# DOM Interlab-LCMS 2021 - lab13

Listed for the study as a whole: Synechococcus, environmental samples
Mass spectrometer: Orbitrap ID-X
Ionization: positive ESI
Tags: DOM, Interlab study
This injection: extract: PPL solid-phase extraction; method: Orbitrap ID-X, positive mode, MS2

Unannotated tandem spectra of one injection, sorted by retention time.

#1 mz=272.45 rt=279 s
pic 58.12 intensité 57, pic 81.15 intensité 9, pic 84.16 intensité 7, pic 115.15 intensité 6, pic 123.24 intensité 20, pic 135.18 intensité 4, pic 146.85 intensité 4, pic 152.22 intensité 6, pic 181.27 intensité 7, pic 212.30 intensité 7, pic 237.35 intensité 9, pic 240.32 intensité 6, pic 254.35 intensité 8, pic 255.34 intensité 7, pic 272.40 intensité 17, pic 272.42 intensité 9, pic 272.43 intensité 65, pic 272.46 intensité 100, pic 272.47 intensité 19

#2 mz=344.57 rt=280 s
pic 89.15 intensité 100, pic 133.22 intensité 70, pic 177.29 intensité 17, pic 239.39 intensité 4, pic 283.46 intensité 4, pic 327.53 intensité 63, pic 328.53 intensité 9

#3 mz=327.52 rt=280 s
pic 89.15 intensité 100, pic 133.22 intensité 54, pic 177.29 intensité 14, pic 327.40 intensité 6, pic 327.48 intensité 4, pic 327.53 intensité 16

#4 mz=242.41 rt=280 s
pic 70.13 intensité 6, pic 100.17 intensité 39, pic 116.09 intensité 3, pic 121.18 intensité 7, pic 123.17 intensité 3, pic 132.11 intensité 3, pic 138.26 intensité 14, pic 146.85 intensité 2, pic 158.15 intensité 2, pic 160.13 intensité 4, pic 164.23 intensité 4, pic 168.23 intensité 6, pic 178.16 intensité 2, pic 182.26 intensité 15, pic 193.24 intensité 2, pic 210.28 intensité 4, pic 224.31 intensité 6, pic 224.39 intensité 6, pic 242.34 intensité 11, pic 242.36 intensité 47, pic 242.38 intensité 8, pic 242.39 intensité 10, pic 242.42 intensité 100, pic 242.52 intensité 3

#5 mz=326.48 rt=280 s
pic 87.13 intensité 11, pic 89.15 intensité 100, pic 99.08 intensité 7, pic 133.22 intensité 75, pic 173.55 intensité 10, pic 177.29 intensité 20, pic 182.33 intensité 5, pic 203.31 intensité 6, pic 308.42 intensité 7, pic 308.45 intensité 6, pic 308.49 intensité 6, pic 309.45 intensité 10, pic 326.45 intensité 8, pic 326.48 intensité 27, pic 326.50 intensité 10, pic 326.52 intensité 48, pic 326.55 intensité 32

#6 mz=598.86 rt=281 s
pic 110.17 intensité 6, pic 124.20 intensité 12, pic 125.18 intensité 15, pic 142.23 intensité 29, pic 166.25 intensité 4, pic 173.54 intensité 6, pic 173.55 intensité 8, pic 184.28 intensité 100, pic 185.28 intensité 8, pic 216.34 intensité 8, pic 598.83 intensité 6

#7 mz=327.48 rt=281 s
pic 89.15 intensité 100, pic 133.22 intensité 55, pic 177.29 intensité 13, pic 327.40 intensité 7, pic 327.48 intensité 5, pic 327.52 intensité 16

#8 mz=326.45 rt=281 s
pic 74.10 intensité 7, pic 87.13 intensité 20, pic 89.15 intensité 62, pic 99.08 intensité 13, pic 133.22 intensité 39, pic 173.54 intensité 11, pic 173.55 intensité 12, pic 175.28 intensité 15, pic 203.31 intensité 20, pic 233.27 intensité 7, pic 245.31 intensité 8, pic 280.43 intensité 11, pic 308.38 intensité 5, pic 308.45 intensité 14, pic 308.49 intensité 10, pic 309.45 intensité 13, pic 326.45 intensité 16, pic 326.48 intensité 71, pic 326.50 intensité 39, pic 326.52 intensité 100, pic 326.55 intensité 55

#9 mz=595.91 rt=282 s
pic 80.65 intensité 3, pic 97.12 intensité 3, pic 98.16 intensité 4, pic 99.29 intensité 3, pic 106.62 intensité 3, pic 111.15 intensité 4, pic 128.20 intensité 4, pic 132.77 intensité 3, pic 136.42 intensité 3, pic 167.25 intensité 4, pic 168.23 intensité 3, pic 173.54 intensité 5, pic 173.55 intensité 24, pic 212.51 intensité 3, pic 215.02 intensité 3, pic 219.29 intensité 6, pic 251.35 intensité 7, pic 374.56 intensité 7, pic 464.73 intensité 11, pic 561.68 intensité 5, pic 578.72 intensité 4, pic 595.77 intensité 4, pic 595.86 intensité 11, pic 595.91 intensité 100

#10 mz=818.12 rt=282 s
pic 95.89 intensité 6, pic 97.10 intensité 5, pic 97.12 intensité 5, pic 97.12 intensité 6, pic 99.01 intensité 5, pic 101.48 intensité 6, pic 118.52 intensité 6, pic 119.80 intensité 6, pic 126.18 intensité 9, pic 128.18 intensité 8, pic 128.66 intensité 7, pic 134.89 intensité 7, pic 135.18 intensité 8, pic 156.40 intensité 9, pic 171.64 intensité 9, pic 173.53 intensité 13, pic 173.54 intensité 100, pic 173.55 intensité 22, pic 183.25 intensité 9, pic 212.25 intensité 9, pic 234.99 intensité 10, pic 239.15 intensité 10, pic 298.17 intensité 10, pic 355.48 intensité 11, pic 404.94 intensité 10, pic 609.27 intensité 11, pic 710.32 intensité 12

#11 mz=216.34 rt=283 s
pic 91.14 intensité 10, pic 93.16 intensité 35, pic 107.16 intensité 6, pic 107.19 intensité 6, pic 117.19 intensité 12, pic 135.21 intensité 50, pic 145.21 intensité 5, pic 153.24 intensité 14, pic 163.24 intensité 36, pic 181.27 intensité 11, pic 199.29 intensité 100

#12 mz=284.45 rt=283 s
pic 59.11 intensité 28, pic 89.15 intensité 20, pic 103.14 intensité 4, pic 117.17 intensité 100, pic 133.22 intensité 16, pic 161.24 intensité 5, pic 210.36 intensité 10, pic 225.29 intensité 5, pic 266.41 intensité 8, pic 267.41 intensité 28, pic 284.44 intensité 35, pic 284.47 intensité 24, pic 284.50 intensité 7, pic 284.58 intensité 6
